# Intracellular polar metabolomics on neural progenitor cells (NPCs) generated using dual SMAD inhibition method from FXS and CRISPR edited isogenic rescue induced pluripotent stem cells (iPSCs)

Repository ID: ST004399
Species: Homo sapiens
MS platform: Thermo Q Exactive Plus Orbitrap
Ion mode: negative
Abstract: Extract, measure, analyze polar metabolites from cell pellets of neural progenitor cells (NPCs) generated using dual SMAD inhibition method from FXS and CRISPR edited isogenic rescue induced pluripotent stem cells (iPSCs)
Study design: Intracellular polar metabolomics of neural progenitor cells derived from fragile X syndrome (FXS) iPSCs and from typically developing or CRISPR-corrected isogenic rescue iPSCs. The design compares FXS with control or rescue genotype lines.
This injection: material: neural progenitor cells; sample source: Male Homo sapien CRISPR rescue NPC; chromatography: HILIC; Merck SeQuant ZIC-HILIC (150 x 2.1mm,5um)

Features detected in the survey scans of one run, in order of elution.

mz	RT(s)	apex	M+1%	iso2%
134.062	193	8.8e4	-	-
199.108	194	1.0e5	-	-
298.157	194	1.0e5	-	-
181.061	194	9.9e4	-	-
134.052	197	3.6e5	-	-
139.006	197	1.8e5	-	-
158.081	197	1.4e5	-	-
207.066	197	1.2e5	-	-
134.041	199	3.2e5	-	-
146.027	199	1.5e5	-	-
182.046	199	1.3e5	-	-
95.060	199	1.3e5	-	-
215.093	199	1.1e5	-	-
148.039	199	9.1e4	-	-
220.084	199	9.0e4	-	-
174.022	200	4.7e5	-	-
117.927	200	1.1e5	-	-
188.038	200	1.1e5	-	-
124.990	202	2.7e5	-	-
132.041	202	1.5e5	-	-
171.077	202	1.1e5	-	-
140.034	203	3.8e5	-	-
186.041	203	1.3e5	-	-
167.045	203	1.1e5	-	-
217.073	203	1.0e5	-	-
136.998	203	1.0e5	-	-
157.086	203	8.8e4	-	-
99.019	204	7.9e5	-	-
108.019	204	6.8e5	-	-
94.003	204	5.6e5	-	-
76.003	204	4.4e5	-	-
116.024	204	3.9e5	-	-
97.039	204	3.5e5	-	-
150.030	204	3.2e5	-	-
123.019	204	3.2e5	-	-
138.030	204	3.1e5	-	-
165.077	204	2.9e5	-	-
120.019	204	2.5e5	-	-
147.030	204	2.5e5	-	-
212.094	204	2.5e5	-	-
115.014	204	2.4e5	-	-
97.003	204	2.1e5	-	-
155.035	204	2.1e5	-	-
132.019	204	2.1e5	-	-
151.061	204	2.1e5	-	-
98.035	204	2.1e5	-	-
89.013	204	2.0e5	-	-
104.024	204	2.0e5	-	-
176.082	204	1.9e5	-	-
170.046	204	1.7e5	-	-
199.073	204	1.6e5	-	-
115.050	204	1.6e5	-	-
205.073	204	1.5e5	-	-
142.040	204	1.5e5	-	-
122.071	204	1.4e5	-	-
176.046	204	1.4e5	-	-
165.041	204	1.3e5	-	-
180.077	204	1.3e5	-	-
134.030	204	1.3e5	-	-
100.003	204	1.3e5	-	-
172.070	204	1.3e5	-	-
149.054	204	1.1e5	-	-
121.003	204	1.1e5	-	-
123.030	204	1.1e5	-	-
125.071	204	1.0e5	-	-
84.044	204	9.5e4	-	-
175.025	204	9.1e4	-	-
112.003	204	8.9e4	-	-
218.104	206	1.2e5	-	-
197.083	206	1.0e5	-	-
272.884	206	9.4e4	-	-
95.060	207	1.7e5	-	-
116.070	207	1.7e5	-	-
202.017	207	1.4e5	-	-
111.044	207	1.3e5	-	-
164.071	207	1.2e5	-	-
168.029	207	1.0e5	-	-
195.077	207	9.8e4	-	-
124.016	207	9.6e4	-	-
347.989	207	9.3e4	-	-
100.984	209	9.6e4	-	-
134.052	210	3.7e5	-	-
117.055	210	1.9e5	-	-
204.033	210	1.2e5	-	-
134.041	212	3.5e5	-	-
132.041	213	1.3e5	-	-
174.954	214	3.6e5	-	-
117.928	214	1.0e5	-	-
143.070	214	9.1e4	-	-
80.964	216	9.0e5	-	-
87.044	216	8.5e5	-	-
140.045	216	1.8e5	-	-
203.001	216	1.6e5	-	-
115.014	216	1.4e5	-	-
151.062	216	1.2e5	-	-
117.045	216	1.2e5	-	-
90.026	216	1.2e5	-	-
100.003	216	1.1e5	-	-
125.071	216	9.0e4	-	-
94.040	216	8.9e4	-	-
